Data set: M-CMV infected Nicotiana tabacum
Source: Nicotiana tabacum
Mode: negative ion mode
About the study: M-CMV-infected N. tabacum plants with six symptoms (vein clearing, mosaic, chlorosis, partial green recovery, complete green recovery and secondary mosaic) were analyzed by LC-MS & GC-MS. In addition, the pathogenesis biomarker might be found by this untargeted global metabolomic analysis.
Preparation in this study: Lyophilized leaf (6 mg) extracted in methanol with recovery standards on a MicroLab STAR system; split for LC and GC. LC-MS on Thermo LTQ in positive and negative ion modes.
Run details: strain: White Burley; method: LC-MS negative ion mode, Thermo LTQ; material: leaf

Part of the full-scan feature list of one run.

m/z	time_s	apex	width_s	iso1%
729.2	349	1.5e4	2	70
843.1	349	1.1e4	3	36
687.6	349	1.0e4	8	69
329.3	349	8.8e3	3	-
653.4	349	2.9e4	3	-
227.3	349	2.4e4	2	19
860.7	349	7.4e3	3	-
345.4	350	4.1e5	48	-
301.0	350	3.9e4	2	18
659.6	350	3.1e4	4	-
660.7	350	2.4e4	4	-
648.8	350	2.4e4	38	-
385.1	350	8.9e3	4	-
429.0	350	2.0e4	3	27
751.3	350	1.2e4	10	51
743.6	350	7.1e3	6	-
599.4	351	2.8e4	2	33
357.1	351	2.4e4	3	31
384.7	351	9.3e3	4	-
401.0	351	4.9e4	3	18
92.2	351	1.1e4	15	-
309.5	351	1.0e4	2	34
311.5	351	8.6e3	3	-
559.6	352	7.9e4	22	46
446.5	352	5.8e4	44	-
400.3	352	1.5e4	3	-
393.3	352	1.3e4	1	-
356.5	352	8.6e3	3	-
685.5	352	5.3e4	8	39
679.4	353	7.7e3	3	52
709.5	353	6.7e3	14	-
745.4	354	7.3e4	5	44
874.7	354	2.2e4	29	-
847.4	354	1.1e4	29	-
744.8	354	9.8e3	4	-
570.1	355	3.4e4	2	32
173.0	355	2.6e4	53	-
480.4	356	1.3e5	2	35
397.2	356	2.9e4	3	37
556.2	356	2.0e4	2	34
